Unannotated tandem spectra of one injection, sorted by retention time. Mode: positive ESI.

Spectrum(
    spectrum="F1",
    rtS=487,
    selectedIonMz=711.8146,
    mz=[117.061,176.043,186.110,233.157,273.169,351.207,365.101,389.230,390.230,417.254,446.280,447.285,504.832,505.326,519.320,551.327,553.336,554.383,557.304,607.388,608.390,620.425,663.450,664.461,679.461,695.456,708.512,711.816],
    intensity=[8,6,5,7,7,6,9,5,5,8,4,8,5,6,6,10,5,8,6,17,9,5,6,14,4,5,5,100]
)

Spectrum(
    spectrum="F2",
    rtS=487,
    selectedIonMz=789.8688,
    mz=[80.999,99.051,117.063,122.069,124.062,157.100,166.068,186.104,295.186,360.197,380.740,381.219,418.247,447.277,476.288,503.313,519.322,523.310,527.153,554.020,556.342,650.422,737.510,760.523,786.039,787.461,787.627,789.865],
    intensity=[3,3,5,3,3,3,4,3,4,5,4,3,4,5,3,4,3,3,4,3,3,5,5,4,5,5,3,100]
)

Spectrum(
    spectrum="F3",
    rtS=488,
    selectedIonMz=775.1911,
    mz=[115.047,117.063,118.061,175.114,202.104,233.154,254.123,255.149,365.097,389.241,396.228,425.254,448.304,483.293,506.334,527.154,541.340,550.341,570.371,679.456,737.488,771.486,771.855,772.528,773.515,773.589,773.661,775.193],
    intensity=[4,6,3,3,3,3,3,5,7,4,3,4,3,3,3,5,3,3,3,3,3,6,3,4,4,4,5,100]
)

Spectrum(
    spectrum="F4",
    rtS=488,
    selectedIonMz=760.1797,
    mz=[99.050,101.041,117.066,144.054,175.116,193.064,215.128,244.151,365.094,402.242,429.102,438.776,447.288,449.261,460.282,461.294,463.291,505.328,511.328,526.342,541.833,563.374,619.398,665.447,689.210,757.438,757.640,760.179],
    intensity=[4,6,4,5,11,4,9,4,12,4,4,7,4,4,4,4,6,5,4,4,4,6,4,5,5,4,6,100]
)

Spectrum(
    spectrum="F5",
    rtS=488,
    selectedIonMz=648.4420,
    mz=[123.017,267.037,307.132,321.179,365.096,380.740,563.362,641.433,645.429,645.493,645.572,645.682,645.929,646.171,646.428,646.504,648.441],
    intensity=[4,4,5,4,17,4,4,4,11,19,6,8,14,9,5,6,100]
)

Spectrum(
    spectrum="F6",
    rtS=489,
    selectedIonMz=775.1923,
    mz=[99.053,117.064,157.102,206.119,213.992,351.215,365.089,380.236,396.228,447.294,453.285,475.303,483.302,487.320,503.312,525.847,570.366,579.373,665.445,679.471,709.505,715.988,771.511,772.493,772.541,772.629,773.668,775.191],
    intensity=[4,3,4,3,2,3,4,4,2,2,2,3,4,3,2,2,2,3,3,3,2,2,4,3,2,4,3,100]
)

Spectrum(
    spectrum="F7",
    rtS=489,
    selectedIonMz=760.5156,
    mz=[81.000,101.044,157.102,175.111,186.106,203.051,313.184,337.203,345.197,365.093,366.103,447.285,461.280,461.787,465.184,496.329,525.355,527.152,679.453,689.213,690.206,737.513,757.475,757.545,757.609,757.661,758.634,760.517],
    intensity=[2,3,3,3,2,2,3,3,2,3,3,3,4,3,2,4,2,3,3,4,3,2,2,3,3,3,4,100]
)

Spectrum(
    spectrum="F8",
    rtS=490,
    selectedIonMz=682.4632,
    mz=[87.015,99.051,117.065,133.060,157.080,166.069,175.110,273.170,311.128,365.097,380.249,389.240,431.281,432.783,438.281,447.286,525.356,526.344,551.331,678.873,678.945,679.442,679.524,680.419,682.462],
    intensity=[3,4,4,3,5,3,7,3,4,8,4,3,3,4,3,4,3,3,6,3,5,9,3,4,100]
)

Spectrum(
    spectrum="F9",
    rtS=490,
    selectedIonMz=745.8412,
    mz=[89.032,108.056,133.061,158.072,365.089,438.280,439.775,447.284,467.301,468.293,475.298,503.324,504.324,508.320,511.318,526.828,622.404,655.442,671.430,689.225,695.443,743.439,743.601,745.840],
    intensity=[5,4,5,5,9,5,4,6,4,5,5,3,4,3,5,5,3,3,3,7,3,16,5,100]
)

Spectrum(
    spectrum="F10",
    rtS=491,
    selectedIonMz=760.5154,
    mz=[99.052,101.043,117.064,133.065,157.101,175.116,179.093,273.180,345.191,365.095,382.208,388.246,403.239,409.263,417.249,423.058,438.283,439.265,460.303,496.323,505.338,518.833,519.339,548.351,577.871,689.211,757.459,760.516],
    intensity=[3,4,2,4,3,2,2,2,2,8,2,2,2,2,2,3,3,2,3,4,3,3,3,4,3,3,3,100]
)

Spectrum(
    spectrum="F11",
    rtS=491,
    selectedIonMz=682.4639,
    mz=[123.015,163.037,176.049,215.131,244.148,353.201,380.236,402.250,413.011,433.278,489.326,525.352,553.384,607.381,621.408,678.950,679.246,679.441,679.505,680.443,682.465],
    intensity=[2,2,3,4,2,2,2,3,3,3,2,3,2,3,2,3,2,8,3,3,100]
)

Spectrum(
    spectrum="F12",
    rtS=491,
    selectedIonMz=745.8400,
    mz=[89.032,101.067,115.049,117.064,157.079,177.093,186.103,244.153,263.175,267.030,333.205,365.098,395.245,405.010,410.250,424.262,438.279,447.284,527.156,689.216,690.212,693.452,709.389,742.481,743.435,743.505,743.608,745.840],
    intensity=[3,3,4,5,3,4,5,4,3,4,3,3,4,3,5,3,4,4,5,8,5,3,3,3,10,3,3,100]
)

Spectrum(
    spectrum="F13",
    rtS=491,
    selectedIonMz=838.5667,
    mz=[117.061,163.082,308.243,313.190,357.716,365.095,374.221,383.067,418.308,433.251,440.767,446.777,462.271,469.799,504.323,505.323,527.164,636.409,651.430,657.939,665.425,715.968,723.475,781.544,804.538,835.213,838.565],
    intensity=[8,4,4,4,4,9,5,4,4,4,4,6,5,5,5,5,6,4,7,5,4,4,5,5,5,4,100]
)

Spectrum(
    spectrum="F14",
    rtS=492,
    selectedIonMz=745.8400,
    mz=[123.016,157.098,216.906,223.049,233.157,331.195,351.216,365.098,379.212,380.234,409.261,410.252,431.260,453.287,467.313,497.315,527.149,555.869,563.373,642.429,685.425,689.217,737.536,739.495,743.434,743.522,743.627,745.840],
    intensity=[2,2,2,3,3,2,3,3,2,3,4,4,3,3,2,3,2,3,2,2,2,7,2,3,10,2,3,100]
)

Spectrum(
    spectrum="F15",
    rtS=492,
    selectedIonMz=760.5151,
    mz=[99.052,115.049,117.066,157.102,175.110,177.091,186.106,233.160,365.094,380.237,389.248,409.256,410.247,431.253,432.264,467.296,468.299,490.318,505.328,548.362,549.358,555.365,607.415,681.424,689.216,726.462,757.554,760.514],
    intensity=[6,4,5,3,5,3,5,3,6,3,4,4,3,3,6,4,4,4,3,3,5,4,3,3,4,3,4,100]
)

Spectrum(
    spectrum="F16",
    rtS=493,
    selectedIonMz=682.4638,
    mz=[99.052,115.048,145.023,157.078,175.113,213.096,353.019,365.095,380.246,405.251,431.274,447.276,451.275,460.312,496.822,527.163,547.370,551.334,563.374,592.371,608.396,615.374,621.417,637.422,679.452,679.552,680.434,682.461],
    intensity=[6,3,2,3,3,3,3,12,4,3,3,4,3,2,3,5,3,3,3,2,3,3,3,3,7,3,3,100]
)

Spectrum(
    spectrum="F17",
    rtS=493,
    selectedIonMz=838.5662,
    mz=[89.031,115.050,117.064,157.107,175.112,210.105,215.125,253.140,313.184,365.095,439.263,519.306,527.158,549.351,563.381,578.856,621.417,679.448,724.980,737.510,785.497,836.575,836.768,837.034,838.564],
    intensity=[5,8,7,5,11,6,9,5,4,13,4,5,5,5,4,6,5,5,5,6,5,4,4,4,100]
)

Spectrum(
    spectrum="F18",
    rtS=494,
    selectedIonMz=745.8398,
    mz=[99.051,115.048,117.064,173.080,175.112,177.091,179.099,186.104,249.153,341.204,365.100,389.245,402.247,409.262,439.271,449.265,467.275,468.300,497.316,555.367,584.382,628.397,689.210,737.509,739.493,743.435,743.647,745.838],
    intensity=[3,3,4,2,3,2,3,2,2,2,5,2,3,4,3,2,3,3,4,3,3,2,4,5,2,9,5,100]
)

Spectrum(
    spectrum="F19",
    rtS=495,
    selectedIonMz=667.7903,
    mz=[117.064,157.080,175.112,186.108,229.137,233.162,314.197,331.197,351.213,365.095,371.232,380.239,400.256,409.263,416.296,447.285,467.308,505.314,527.159,528.160,664.464,665.392,665.438,667.790],
    intensity=[3,7,3,3,2,5,2,3,3,5,3,5,3,6,3,4,4,4,5,2,5,4,4,100]
)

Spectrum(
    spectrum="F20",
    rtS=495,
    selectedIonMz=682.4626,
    mz=[117.064,157.101,175.111,267.036,309.117,341.195,365.099,380.243,390.241,395.165,402.253,447.278,458.291,461.287,467.307,495.280,505.323,518.339,521.267,551.321,563.365,607.404,622.420,663.465,679.302,679.449,679.563,682.464],
    intensity=[5,5,4,5,5,3,8,4,4,3,4,5,3,4,5,4,3,3,3,3,5,7,3,4,3,6,3,100]
)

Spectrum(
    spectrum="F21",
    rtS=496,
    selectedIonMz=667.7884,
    mz=[117.064,162.032,163.038,175.111,313.192,332.195,351.212,365.098,380.237,409.258,438.283,447.280,467.807,468.311,475.951,490.303,496.327,497.305,527.153,554.866,563.375,621.416,622.029,622.381,662.882,664.472,665.433,667.787],
    intensity=[3,2,2,3,2,2,2,2,4,5,3,2,2,3,2,2,2,2,2,3,2,3,2,2,2,3,4,100]
)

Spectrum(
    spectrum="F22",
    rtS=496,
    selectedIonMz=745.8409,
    mz=[86.065,89.031,99.054,117.064,157.101,158.071,186.102,233.155,331.199,365.096,381.725,409.256,447.290,451.274,468.302,487.314,526.339,533.342,549.353,555.366,582.382,613.392,689.209,690.216,739.480,743.442,743.584,745.841],
    intensity=[3,5,7,3,4,5,6,4,4,4,4,4,6,5,5,3,7,4,4,3,4,4,11,5,4,11,4,100]
)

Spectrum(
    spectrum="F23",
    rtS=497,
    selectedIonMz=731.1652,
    mz=[81.001,117.065,133.061,193.030,255.138,281.173,365.099,405.245,410.260,419.250,431.268,438.271,446.287,467.305,504.326,505.333,686.450,687.456,690.513,726.497,727.451,727.505,727.635,728.468,729.002,729.478,729.636,731.165],
    intensity=[3,6,3,3,3,3,3,3,3,4,4,4,7,4,4,5,5,4,3,3,4,4,3,11,3,9,5,100]
)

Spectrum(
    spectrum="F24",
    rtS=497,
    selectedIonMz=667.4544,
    mz=[215.129,273.176,313.188,322.194,365.095,371.233,390.240,401.255,409.251,409.761,429.281,438.281,438.781,447.291,448.289,465.966,496.325,527.160,563.371,621.422,663.471,664.366,664.434,664.480,665.353,665.409,665.481,667.455],
    intensity=[4,3,2,2,4,2,2,2,3,3,2,3,3,3,2,2,2,3,2,3,3,2,2,3,2,8,2,100]
)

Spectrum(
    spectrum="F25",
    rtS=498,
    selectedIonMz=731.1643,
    mz=[117.066,137.034,164.991,209.054,289.154,331.197,365.096,389.251,445.270,447.285,453.289,476.304,504.326,505.313,533.335,554.867,578.873,620.908,678.452,686.443,687.442,727.499,727.622,728.419,728.468,729.394,729.476,731.163],
    intensity=[3,4,3,3,3,3,7,2,2,3,2,2,2,3,3,3,3,3,2,8,3,5,3,4,8,3,6,100]
)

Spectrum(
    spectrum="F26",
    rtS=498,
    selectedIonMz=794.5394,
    mz=[89.029,115.051,117.063,158.068,177.087,186.111,209.057,329.178,365.091,391.226,395.071,408.251,425.262,432.274,447.286,489.826,490.315,527.160,548.357,555.366,584.388,664.433,679.459,710.482,737.511,792.499,792.551,794.540],
    intensity=[3,2,4,3,4,3,3,3,2,3,2,3,2,6,2,3,3,3,3,3,2,3,3,2,3,3,2,100]
)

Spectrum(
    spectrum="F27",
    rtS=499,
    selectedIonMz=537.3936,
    mz=[184.957,256.250,263.147,281.280,282.266,283.266,299.296,311.283,353.180,365.093,366.109,461.979,535.328,537.394],
    intensity=[2,4,2,3,14,4,3,3,2,4,3,2,3,100]
)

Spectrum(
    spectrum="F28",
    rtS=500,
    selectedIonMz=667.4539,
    mz=[186.104,205.033,226.937,351.222,365.096,380.245,381.179,407.208,409.250,429.264,438.283,438.783,467.303,467.807,504.845,505.343,537.386,552.346,563.384,621.411,664.425,664.472,665.332,665.427,665.467,667.457],
    intensity=[5,3,3,3,5,2,3,2,4,2,4,4,2,3,3,4,2,3,4,2,5,5,2,3,3,100]
)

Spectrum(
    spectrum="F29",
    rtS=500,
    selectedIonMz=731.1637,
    mz=[117.061,137.032,175.112,186.106,365.098,408.241,409.260,417.262,424.269,437.184,438.284,467.294,475.832,504.326,534.346,537.395,563.856,621.419,686.432,687.445,695.485,727.453,727.612,728.479,728.619,729.477,729.573,731.165],
    intensity=[4,3,3,5,5,3,5,5,4,3,3,3,4,4,3,3,4,7,6,5,3,11,6,11,5,13,3,100]
)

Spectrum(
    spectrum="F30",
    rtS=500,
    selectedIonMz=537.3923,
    mz=[174.981,184.958,192.001,203.035,209.060,237.092,279.185,282.265,283.273,299.294,365.101,366.101,369.199,535.307,535.338,537.392],
    intensity=[1,3,2,2,2,2,1,9,2,2,5,3,2,1,2,100]
)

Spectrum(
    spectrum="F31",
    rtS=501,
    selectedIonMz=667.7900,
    mz=[99.050,117.066,118.068,235.079,247.814,365.091,382.216,389.246,409.266,438.281,447.289,527.156,554.366,608.393,655.386,664.425,665.359,665.410,667.790],
    intensity=[3,5,2,3,2,5,2,4,3,4,4,5,3,3,3,2,3,3,100]
)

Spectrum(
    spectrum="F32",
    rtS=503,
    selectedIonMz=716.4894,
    mz=[89.030,191.013,219.120,233.156,255.106,309.160,313.180,365.102,380.241,409.269,424.776,437.187,467.299,496.323,498.316,559.512,563.370,569.386,628.416,636.906,713.595,714.440,714.616,716.487],
    intensity=[4,2,2,2,3,2,4,3,2,2,3,2,5,4,2,2,3,3,3,2,4,4,4,100]
)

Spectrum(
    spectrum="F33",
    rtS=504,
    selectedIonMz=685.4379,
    mz=[683.437,685.437],
    intensity=[3,100]
)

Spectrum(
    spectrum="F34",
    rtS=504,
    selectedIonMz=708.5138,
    mz=[158.942,173.078,365.095,366.099,383.136,439.198,440.196,483.303,495.263,496.265,497.267,551.327,552.330,553.334,607.322,607.390,608.395,609.398,610.396,611.411,663.456,664.397,664.458,665.461,666.461,705.489,706.502,708.508],
    intensity=[2,1,5,2,3,17,3,1,87,23,4,87,41,9,1,100,46,9,1,1,88,1,49,7,1,2,2,3]
)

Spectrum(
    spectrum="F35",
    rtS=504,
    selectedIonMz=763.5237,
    mz=[100.083,101.042,102.045,115.052,233.157,365.095,369.177,423.071,438.275,439.279,439.771,461.160,468.808,495.260,497.324,497.826,505.320,533.863,613.414,663.454,680.468,749.506,759.853,760.178,760.495,761.272,761.553],
    intensity=[2,100,9,2,2,4,2,2,2,2,2,2,2,2,3,2,3,2,3,2,2,3,3,6,3,2,3]
)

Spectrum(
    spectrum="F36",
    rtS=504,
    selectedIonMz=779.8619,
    mz=[99.051,105.043,113.046,115.059,117.065,118.060,122.071,365.098,372.893,389.246,432.754,438.288,467.297,468.292,535.330,551.322,563.378,594.969,607.390,608.398,663.450,664.464,665.462,723.481,777.005,777.514,777.591,779.862],
    intensity=[3,6,3,7,5,7,7,7,3,9,3,3,5,3,3,5,5,3,15,3,14,7,3,3,5,5,6,100]
)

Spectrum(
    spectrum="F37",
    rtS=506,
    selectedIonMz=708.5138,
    mz=[365.096,383.130,439.199,440.204,495.262,496.267,497.271,551.104,551.326,552.332,553.336,554.340,607.391,608.395,609.398,610.397,663.454,664.459,665.463,666.462,686.804,705.484,708.512],
    intensity=[3,2,12,3,73,29,3,1,100,35,7,1,98,42,8,2,83,38,11,1,1,1,3]
)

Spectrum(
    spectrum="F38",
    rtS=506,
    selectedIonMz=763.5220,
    mz=[89.028,99.060,101.043,102.043,102.098,347.190,365.097,375.225,389.246,433.267,449.255,493.278,497.312,505.324,507.307,527.148,551.330,554.386,569.386,569.881,576.925,604.404,607.374,663.453,679.471,700.471,760.175,760.857],
    intensity=[2,2,100,3,3,1,3,1,1,2,1,2,1,2,2,2,2,1,2,2,1,1,2,2,2,2,2,1]
)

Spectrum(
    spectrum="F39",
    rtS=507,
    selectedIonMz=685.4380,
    mz=[683.436,685.438],
    intensity=[2,100]
)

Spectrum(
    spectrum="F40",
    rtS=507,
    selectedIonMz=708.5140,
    mz=[365.096,383.132,439.199,440.200,495.263,496.265,497.272,527.151,551.326,552.330,553.335,607.391,608.396,609.397,610.405,663.455,664.460,665.463,666.469,705.483],
    intensity=[3,2,11,4,68,21,4,1,87,35,7,100,43,8,1,74,39,10,1,1]
)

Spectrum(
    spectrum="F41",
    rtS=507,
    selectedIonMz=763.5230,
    mz=[97.048,101.043,102.046,104.081,115.047,117.066,132.076,157.077,175.109,177.091,233.160,365.091,381.219,409.254,423.064,438.779,460.305,467.304,525.858,527.152,607.397,613.410,640.422,679.451,737.500,759.422,760.174,760.518],
    intensity=[3,100,9,1,1,2,2,2,1,1,1,2,1,1,2,2,1,1,1,1,2,1,1,1,1,1,1,2]
)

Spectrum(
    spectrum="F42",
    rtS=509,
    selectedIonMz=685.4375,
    mz=[683.436,685.437],
    intensity=[1,100]
)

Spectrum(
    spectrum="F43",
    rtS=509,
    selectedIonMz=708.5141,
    mz=[365.093,383.132,439.197,440.201,495.263,496.267,497.269,551.327,552.330,553.333,554.338,607.314,607.391,608.394,609.396,610.398,663.455,664.459,665.461,666.457,708.510],
    intensity=[2,1,12,4,78,23,4,100,40,7,1,1,99,43,10,2,79,36,7,1,2]
)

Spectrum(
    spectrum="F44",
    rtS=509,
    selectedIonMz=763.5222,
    mz=[97.045,101.043,102.046,117.063,175.112,177.097,365.098,527.154,551.339,607.386,613.394,663.455],
    intensity=[1,100,6,1,1,1,2,2,2,2,1,1]
)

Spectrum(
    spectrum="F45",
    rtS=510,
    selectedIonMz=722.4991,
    mz=[439.199,495.262,496.266,551.326,552.331,607.391,608.395,663.455,664.456,685.437,686.441,687.445],
    intensity=[2,9,3,12,4,13,6,8,4,100,27,1]
)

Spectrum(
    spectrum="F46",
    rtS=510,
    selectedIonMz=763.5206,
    mz=[101.043,102.046,102.099,117.066,551.328,663.452],
    intensity=[100,6,2,1,1,1]
)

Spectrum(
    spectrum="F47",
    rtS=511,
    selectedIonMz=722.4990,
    mz=[439.196,495.262,496.264,551.326,552.331,607.390,608.395,609.397,663.454,664.458,685.437,686.440,687.445,703.451],
    intensity=[2,10,3,13,5,12,5,1,8,4,100,27,1,1]
)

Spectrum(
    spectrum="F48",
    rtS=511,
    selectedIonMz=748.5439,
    mz=[83.029,85.047,86.066,87.067,88.081,90.061,117.064,176.008,405.234,417.253,438.279,448.295,495.262,496.263,551.326,552.327,553.331,563.370,607.391,608.395,663.455,664.460,685.436,686.442,687.441,689.216,737.481,745.840],
    intensity=[4,3,100,6,7,3,7,3,4,5,3,3,14,10,25,7,4,3,26,8,31,9,15,10,8,4,3,5]
)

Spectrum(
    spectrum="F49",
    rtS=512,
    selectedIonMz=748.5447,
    mz=[86.066,87.067,88.087,90.064,133.993,157.093,233.159,331.201,387.227,389.245,447.288,475.297,475.797,489.321,495.260,496.320,551.332,552.323,607.394,608.391,663.457,678.972,686.434,689.216,695.445,744.834,745.478,746.157],
    intensity=[100,11,6,12,9,7,12,7,7,6,9,9,7,7,8,7,10,8,26,15,16,7,7,16,8,7,6,6]
)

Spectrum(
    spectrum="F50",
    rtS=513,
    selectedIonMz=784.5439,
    mz=[105.043,122.070,123.068,124.062,157.097,181.060,185.096,205.102,279.147,333.178,365.094,421.258,447.298,483.803,495.261,551.322,552.339,607.385,608.391,663.458,664.454,764.847,781.200,781.390,781.490,781.790,784.534],
    intensity=[26,34,6,100,6,7,6,8,6,6,10,6,6,6,10,11,10,15,11,9,7,6,13,6,9,7,55]
)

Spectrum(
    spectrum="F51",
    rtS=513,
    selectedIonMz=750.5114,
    mz=[86.066,90.060,99.053,123.015,157.082,201.105,207.005,209.060,223.126,313.188,380.236,409.255,438.284,503.319,505.327,527.153,533.343,551.329,607.389,621.415,663.456,685.467,689.218,690.209,695.446,747.992,748.482,750.512],
    intensity=[8,2,3,2,2,3,2,2,3,2,3,2,3,2,6,3,4,3,3,2,4,2,4,2,2,3,2,100]
)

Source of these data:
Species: Amycolatopsis sp. AA4
Instrument: impact HD
Genome: CP024894
Strain: AA4
Medium: ISP2 agar
Time: 4 days
Extract: 50% methanol in water
Method: C18 reversed phase, positive ESI, Q-TOF (impact HD)
Study: Amycolatopsis sp AA4 - small dataset
Accession: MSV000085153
